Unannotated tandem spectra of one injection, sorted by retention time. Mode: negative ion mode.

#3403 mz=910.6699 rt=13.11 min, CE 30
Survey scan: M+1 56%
82.015[0.16]
279.233[0.89]
315.685[0.17]
391.284[0.97]
399.354[0.18]
504.309[1.00]
505.314[0.38]
910.682[0.26]

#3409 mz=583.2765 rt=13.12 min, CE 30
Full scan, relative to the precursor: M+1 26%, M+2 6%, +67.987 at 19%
78.959[1.00]
174.979[0.09]
192.990[0.10]
293.680[0.06]
424.226[0.27]
476.281[0.07]
498.261[0.89]
499.264[0.09]

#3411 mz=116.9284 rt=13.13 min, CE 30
62.807[0.15]
67.879[1.00]
71.768[0.11]
74.924[0.13]
97.436[0.21]
97.443[0.24]
114.257[0.14]

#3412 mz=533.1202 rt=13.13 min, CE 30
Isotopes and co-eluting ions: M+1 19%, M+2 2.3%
78.958[0.22]
96.960[0.21]
102.073[0.23]
103.040[0.38]
153.840[0.24]
231.913[0.20]
263.030[0.31]
347.072[0.24]
387.083[0.33]
407.090[1.00]
533.122[0.38]

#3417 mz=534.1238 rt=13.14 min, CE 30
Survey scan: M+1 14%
78.959[0.12]
96.960[1.00]
274.758[0.08]
276.956[0.07]
476.278[0.11]
505.267[0.19]

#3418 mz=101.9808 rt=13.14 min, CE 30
67.671[1.00]
71.820[0.96]

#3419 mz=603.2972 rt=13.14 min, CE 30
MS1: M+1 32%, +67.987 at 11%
67.023[0.01]
67.036[0.02]
78.959[0.02]
84.009[0.02]
96.960[0.02]
152.996[0.03]
267.328[0.01]
279.233[0.02]
325.173[0.01]
433.237[0.03]
535.189[0.02]
535.310[1.00]
536.311[0.11]
603.296[0.32]

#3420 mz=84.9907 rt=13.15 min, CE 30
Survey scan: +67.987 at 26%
75.078[0.88]
79.274[1.00]

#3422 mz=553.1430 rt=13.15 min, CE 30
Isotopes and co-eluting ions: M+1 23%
78.959[0.35]
204.948[0.34]
387.952[0.24]
433.881[0.29]
484.503[0.27]
553.142[1.00]

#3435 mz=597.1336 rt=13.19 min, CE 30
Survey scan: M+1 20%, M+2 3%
78.959[0.31]
103.040[0.32]
152.996[0.58]
241.012[0.40]
242.015[0.22]
265.029[0.18]
267.024[0.14]
279.233[0.46]
280.236[0.66]
281.240[0.29]
287.031[0.26]
307.036[0.34]
315.046[0.15]
391.076[0.18]
431.089[0.31]
451.097[0.94]
471.103[1.00]
597.131[0.42]

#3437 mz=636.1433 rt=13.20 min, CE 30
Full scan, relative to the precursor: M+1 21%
84.009[1.00]
85.013[0.01]
116.929[0.01]
287.030[0.01]
451.096[0.03]
471.101[0.02]

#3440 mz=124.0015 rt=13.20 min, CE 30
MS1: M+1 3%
57.864[0.11]
67.786[1.00]
75.221[0.09]
81.623[0.10]
95.856[0.10]
97.438[0.46]

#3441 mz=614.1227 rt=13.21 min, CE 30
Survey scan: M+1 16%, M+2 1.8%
61.988[1.00]
104.106[0.02]
177.204[0.01]
255.234[0.02]
258.770[0.02]
351.111[0.02]
456.977[0.02]
551.140[0.02]

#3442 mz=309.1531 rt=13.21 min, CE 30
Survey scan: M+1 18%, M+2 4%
68.044[0.02]
148.053[0.80]
149.056[0.02]
165.055[0.01]
179.017[0.08]
180.043[1.00]
181.046[0.03]
197.027[0.02]
309.152[0.25]

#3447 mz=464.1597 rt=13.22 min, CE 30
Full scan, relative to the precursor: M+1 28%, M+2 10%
56.896[0.03]
68.096[0.09]
68.100[0.12]
78.959[0.10]
84.009[1.00]
96.960[0.42]
152.996[0.04]
356.785[0.04]
361.135[0.12]
379.144[0.04]
426.404[0.04]

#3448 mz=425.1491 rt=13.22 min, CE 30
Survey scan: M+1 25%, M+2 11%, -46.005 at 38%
75.926[0.03]
223.883[0.03]
281.247[0.05]
361.133[1.00]
362.135[0.10]
379.144[0.11]

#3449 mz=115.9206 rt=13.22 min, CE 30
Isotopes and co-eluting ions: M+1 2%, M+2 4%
57.039[0.59]
67.266[0.62]
97.441[1.00]

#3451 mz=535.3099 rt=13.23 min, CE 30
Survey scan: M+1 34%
96.960[0.02]
133.828[0.01]
535.310[1.00]

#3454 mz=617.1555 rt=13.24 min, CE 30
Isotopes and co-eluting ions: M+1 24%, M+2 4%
50.033[0.23]
62.002[0.21]
91.936[0.31]
99.966[0.26]
131.140[0.25]
378.899[0.30]
491.127[0.33]
617.157[1.00]

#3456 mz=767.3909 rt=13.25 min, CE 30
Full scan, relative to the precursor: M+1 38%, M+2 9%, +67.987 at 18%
112.986[1.00]
255.233[0.01]
323.221[0.01]

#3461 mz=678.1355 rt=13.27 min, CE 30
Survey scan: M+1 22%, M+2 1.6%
61.988[1.00]
140.012[0.01]

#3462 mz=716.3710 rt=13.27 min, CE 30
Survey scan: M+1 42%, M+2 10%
61.988[1.00]
97.436[0.03]
97.443[0.02]
196.461[0.01]
255.232[0.01]
369.536[0.01]

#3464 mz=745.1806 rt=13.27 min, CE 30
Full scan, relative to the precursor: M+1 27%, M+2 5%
70.075[0.09]
111.064[0.09]
190.970[0.10]
191.167[0.09]
366.335[0.10]
562.067[0.12]
579.141[0.16]
599.143[0.14]
745.177[1.00]

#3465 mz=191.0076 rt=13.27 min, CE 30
56.996[0.09]
58.959[0.05]
61.988[0.02]
87.925[0.06]
102.949[1.00]
103.920[0.03]
103.950[0.01]
106.944[0.01]
123.946[0.02]
146.939[0.31]

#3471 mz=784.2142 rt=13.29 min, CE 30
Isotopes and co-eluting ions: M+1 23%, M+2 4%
61.988[0.06]
84.009[1.00]
206.051[0.04]
209.034[0.04]
439.093[0.09]
559.134[0.09]
579.138[0.12]
771.708[0.05]
772.087[0.05]

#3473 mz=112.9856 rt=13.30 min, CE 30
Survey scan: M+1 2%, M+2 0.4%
84.170[0.84]
85.353[1.00]

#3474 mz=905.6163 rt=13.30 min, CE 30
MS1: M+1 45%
73.923[0.01]
78.959[0.04]
84.898[0.01]
132.991[0.01]
140.012[0.03]
196.037[0.08]
214.049[0.02]
255.211[0.02]
255.233[1.00]
256.236[0.12]
452.278[0.84]
453.281[0.11]
772.971[0.01]
799.852[0.01]
872.289[0.01]

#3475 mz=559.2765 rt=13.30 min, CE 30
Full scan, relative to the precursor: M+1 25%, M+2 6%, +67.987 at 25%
78.959[0.47]
96.013[0.03]
112.902[0.03]
140.012[0.12]
150.872[0.03]
161.994[0.04]
180.005[0.05]
196.038[1.00]
234.014[0.04]
236.030[0.40]
280.020[0.08]
474.259[0.45]

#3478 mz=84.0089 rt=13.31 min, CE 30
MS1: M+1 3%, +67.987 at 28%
75.533[0.97]
80.053[0.99]
81.304[1.00]

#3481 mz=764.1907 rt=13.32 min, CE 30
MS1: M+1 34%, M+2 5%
61.988[0.03]
66.092[0.03]
76.006[0.03]
84.009[1.00]
97.919[0.02]
103.040[0.04]
333.079[0.03]
355.036[0.03]
439.348[0.03]
519.104[0.03]
559.115[0.06]
579.120[0.07]

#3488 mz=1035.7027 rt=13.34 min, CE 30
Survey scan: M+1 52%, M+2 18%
78.959[0.04]
152.996[0.02]
168.043[0.02]
224.069[0.08]
242.080[0.02]
255.233[1.00]
256.236[0.08]
480.309[0.65]
481.313[0.08]
540.331[0.47]
541.334[0.06]

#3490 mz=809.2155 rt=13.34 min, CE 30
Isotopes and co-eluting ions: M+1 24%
67.941[1.00]
78.959[0.16]
179.092[0.12]
260.760[0.11]
277.740[0.12]
332.043[0.14]
580.986[0.13]
738.209[0.14]
809.215[0.32]

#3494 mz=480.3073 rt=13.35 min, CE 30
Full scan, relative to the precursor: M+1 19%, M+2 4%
78.959[0.08]
152.995[0.02]
168.043[0.03]
224.069[0.09]
242.080[0.02]
255.233[1.00]
256.236[0.06]
480.309[0.48]

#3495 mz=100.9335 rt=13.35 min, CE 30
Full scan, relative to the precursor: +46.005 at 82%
96.801[0.16]
97.438[1.00]

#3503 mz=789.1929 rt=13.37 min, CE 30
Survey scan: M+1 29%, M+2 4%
153.134[0.75]
605.417[1.00]
623.126[0.88]
758.007[0.81]

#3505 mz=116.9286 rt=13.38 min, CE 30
57.548[0.90]
61.540[0.80]
64.317[0.91]
66.215[0.91]
69.266[0.88]
71.775[0.87]
88.977[0.94]
97.440[0.98]
102.270[1.00]

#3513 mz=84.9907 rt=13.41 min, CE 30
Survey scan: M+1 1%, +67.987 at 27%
68.849[0.98]
73.486[1.00]

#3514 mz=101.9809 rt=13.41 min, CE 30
51.002[0.75]
57.008[0.89]
58.074[0.80]
71.955[0.95]
100.015[1.00]

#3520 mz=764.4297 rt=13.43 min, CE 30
59.014[0.02]
71.014[0.02]
84.009[1.00]
85.012[0.02]
89.024[0.02]
101.024[0.02]
113.025[0.01]
281.249[0.06]
397.135[0.11]
415.147[0.04]
539.112[0.01]
559.115[0.02]
579.122[0.02]
599.133[0.01]
679.393[0.04]

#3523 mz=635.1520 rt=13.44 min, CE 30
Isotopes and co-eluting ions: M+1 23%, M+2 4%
81.966[0.82]
84.009[0.94]
150.016[0.72]
181.866[0.80]
322.999[1.00]
631.104[0.93]

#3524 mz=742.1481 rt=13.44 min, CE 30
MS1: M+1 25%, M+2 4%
61.988[1.00]
650.195[0.01]
731.773[0.01]

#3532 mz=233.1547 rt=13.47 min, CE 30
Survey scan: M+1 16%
233.106[0.01]
233.116[0.01]
233.154[1.00]
233.203[0.01]

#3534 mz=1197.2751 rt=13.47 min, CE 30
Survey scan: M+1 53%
118.833[0.77]
131.836[0.78]
444.821[0.80]
572.907[0.87]
642.184[0.97]
822.931[1.00]

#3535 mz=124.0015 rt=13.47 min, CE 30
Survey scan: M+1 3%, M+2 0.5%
50.085[0.30]
92.617[0.28]
97.437[1.00]
97.444[0.45]

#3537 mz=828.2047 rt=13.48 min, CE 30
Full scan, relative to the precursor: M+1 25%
84.009[1.00]
84.071[0.02]
147.057[0.02]
373.865[0.02]
433.320[0.02]
458.908[0.02]
521.811[0.02]
623.131[0.04]
643.137[0.03]
652.234[0.02]
694.548[0.02]
713.865[0.02]

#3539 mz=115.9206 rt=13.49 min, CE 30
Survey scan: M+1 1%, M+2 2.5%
56.917[1.00]
69.738[0.87]
70.835[0.87]
86.029[0.86]

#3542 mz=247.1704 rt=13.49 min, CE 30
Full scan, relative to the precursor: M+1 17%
97.440[0.03]
247.170[1.00]

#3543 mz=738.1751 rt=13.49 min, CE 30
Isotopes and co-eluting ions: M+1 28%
57.976[0.03]
84.009[1.00]
117.121[0.02]
372.984[0.02]
465.871[0.02]
559.438[0.02]
729.445[0.02]

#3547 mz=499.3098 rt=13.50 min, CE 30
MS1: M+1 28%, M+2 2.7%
96.960[0.04]
201.979[0.01]
322.217[0.02]
328.851[0.02]
499.310[1.00]

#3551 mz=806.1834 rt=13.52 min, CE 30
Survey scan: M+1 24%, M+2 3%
61.988[1.00]
92.876[0.01]
152.996[0.03]
222.943[0.02]
283.263[0.02]
407.995[0.02]
772.542[0.02]

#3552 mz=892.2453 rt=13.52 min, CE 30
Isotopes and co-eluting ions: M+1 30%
74.042[0.04]
84.009[1.00]
240.842[0.04]
442.007[0.05]
556.834[0.05]
667.131[0.07]
687.141[0.10]
772.665[0.05]

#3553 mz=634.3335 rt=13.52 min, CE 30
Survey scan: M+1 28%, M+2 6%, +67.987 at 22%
112.985[1.00]
126.902[0.01]
281.249[0.02]
453.368[0.01]
463.831[0.01]

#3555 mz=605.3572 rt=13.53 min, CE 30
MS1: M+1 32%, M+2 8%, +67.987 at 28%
65.025[0.10]
78.959[0.66]
84.009[0.18]
125.001[0.19]
152.995[0.56]
180.019[0.11]
218.179[0.11]
235.240[0.14]
281.248[1.00]
309.923[0.12]
364.402[0.12]
420.409[0.11]
435.253[0.91]
461.268[0.29]

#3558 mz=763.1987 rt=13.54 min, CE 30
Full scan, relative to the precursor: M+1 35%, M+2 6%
66.095[0.42]
84.009[0.54]
88.954[0.46]
94.955[0.44]
125.848[0.42]
128.905[0.40]
149.838[0.40]
172.998[0.40]
389.785[0.43]
396.445[0.43]
404.302[0.47]
480.279[1.00]
501.473[0.47]

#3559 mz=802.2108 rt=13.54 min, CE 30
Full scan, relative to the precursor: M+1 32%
58.021[0.04]
84.009[1.00]
222.793[0.04]
223.087[0.06]
277.845[0.04]
338.216[0.04]
508.058[0.04]
562.389[0.05]
757.771[0.05]

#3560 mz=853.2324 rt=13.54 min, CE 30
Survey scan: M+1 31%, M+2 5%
114.898[0.13]
194.007[0.16]
255.761[0.13]
309.845[0.13]
361.280[0.16]
381.036[0.14]
517.383[0.14]
621.101[0.17]
687.137[0.31]
707.135[0.29]
853.236[1.00]

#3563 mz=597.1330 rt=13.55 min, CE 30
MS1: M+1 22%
53.985[0.26]
127.851[0.28]
173.126[0.31]
219.948[0.30]
221.275[0.37]
311.296[1.00]
536.371[0.39]

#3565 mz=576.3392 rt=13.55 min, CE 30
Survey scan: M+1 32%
55.917[0.07]
78.959[0.14]
84.009[1.00]
140.012[0.22]
164.941[0.08]
253.013[0.07]
255.233[0.29]
353.183[0.09]
508.352[0.14]
576.340[0.12]

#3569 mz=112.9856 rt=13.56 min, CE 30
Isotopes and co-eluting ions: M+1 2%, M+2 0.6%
50.494[0.79]
62.902[0.86]
91.133[0.89]
97.440[1.00]
109.139[0.89]

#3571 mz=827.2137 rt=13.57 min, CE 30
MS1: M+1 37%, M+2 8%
61.988[0.13]
67.890[1.00]
82.995[0.13]
84.009[0.14]
255.997[0.12]
351.931[0.12]
448.149[0.15]
459.308[0.13]
514.247[0.15]

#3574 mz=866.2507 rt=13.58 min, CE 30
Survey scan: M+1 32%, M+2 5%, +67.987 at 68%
68.536[0.45]
74.287[0.10]
84.009[1.00]
90.644[0.10]
97.439[0.24]
627.952[0.11]
673.171[0.15]

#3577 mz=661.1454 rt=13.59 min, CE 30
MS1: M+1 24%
68.283[1.00]
78.959[0.36]
97.435[0.21]
97.441[0.53]
98.406[0.16]
104.381[0.17]
106.383[0.17]
159.268[0.17]
661.142[0.55]

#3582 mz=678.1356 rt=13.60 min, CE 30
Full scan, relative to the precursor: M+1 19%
61.988[1.00]
78.959[0.03]
82.920[0.02]
140.011[0.02]
189.880[0.02]
480.547[0.02]

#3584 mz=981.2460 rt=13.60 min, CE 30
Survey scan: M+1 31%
102.969[0.57]
359.884[0.56]
380.769[0.62]
508.286[0.57]
815.192[0.63]
981.234[1.00]

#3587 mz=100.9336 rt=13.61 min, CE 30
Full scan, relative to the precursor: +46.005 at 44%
50.459[0.16]
54.174[0.18]
55.648[0.16]
68.278[1.00]
97.437[0.37]
97.443[0.31]

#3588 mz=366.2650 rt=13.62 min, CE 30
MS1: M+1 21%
56.996[0.36]
80.919[0.27]
97.970[0.23]
129.829[0.21]
141.960[0.72]
185.950[1.00]
223.025[0.31]
298.248[0.79]

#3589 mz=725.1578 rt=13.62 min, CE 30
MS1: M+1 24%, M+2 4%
61.988[0.10]
164.908[0.10]
265.707[0.11]
305.791[0.12]
473.081[0.21]
493.084[0.13]
685.133[0.13]
705.153[0.14]
725.158[1.00]

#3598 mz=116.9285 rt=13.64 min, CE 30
50.231[0.63]
54.604[0.62]
58.291[0.73]
61.727[0.58]
62.439[0.66]
62.814[0.69]
70.280[0.90]
97.439[1.00]

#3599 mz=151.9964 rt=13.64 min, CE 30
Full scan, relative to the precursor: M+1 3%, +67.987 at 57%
53.886[0.44]
57.620[0.39]
60.246[0.39]
69.526[1.00]
84.009[0.38]
84.991[1.00]
91.664[0.37]
97.441[0.45]
112.875[0.37]

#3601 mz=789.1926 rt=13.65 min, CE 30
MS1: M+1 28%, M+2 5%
116.096[0.10]
438.343[0.11]
452.529[0.11]
537.915[0.12]
557.099[0.12]
620.942[0.12]
772.727[0.22]
789.193[1.00]

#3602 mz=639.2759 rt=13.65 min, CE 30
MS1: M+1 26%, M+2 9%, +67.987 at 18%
78.959[0.11]
96.969[0.02]
124.017[0.04]
152.996[0.31]
221.181[0.01]
229.193[0.01]
241.012[0.23]
241.036[0.02]
255.233[0.47]
256.236[0.04]
315.049[0.09]
391.225[0.03]
442.244[0.01]
571.194[0.02]
571.289[1.00]
571.382[0.02]
572.292[0.11]

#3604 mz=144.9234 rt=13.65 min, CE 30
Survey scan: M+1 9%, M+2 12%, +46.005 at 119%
58.623[0.08]
60.350[0.09]
60.473[0.08]
61.080[0.08]
68.194[0.53]
72.378[0.09]
76.859[0.09]
77.384[0.08]
83.503[0.08]
96.669[0.10]
97.440[0.26]
100.934[0.14]
113.747[0.10]
115.921[1.00]
120.427[0.09]

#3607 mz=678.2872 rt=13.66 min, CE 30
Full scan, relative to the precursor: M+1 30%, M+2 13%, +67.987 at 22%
61.988[0.19]
68.003[0.10]
68.007[0.16]
78.959[0.31]
96.970[0.07]
140.012[0.06]
152.996[0.55]
161.045[0.07]
192.988[0.69]
223.001[0.07]
236.978[0.06]
241.012[0.19]
255.233[0.14]
262.994[0.11]
315.049[1.00]
355.041[0.60]
571.292[0.23]
593.271[0.47]

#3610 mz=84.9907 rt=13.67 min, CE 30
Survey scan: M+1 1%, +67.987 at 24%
50.707[0.91]
53.931[0.95]
65.938[1.00]
65.999[0.98]
69.561[0.97]

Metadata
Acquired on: Thermo Scientific Q Exactive Plus
Accession: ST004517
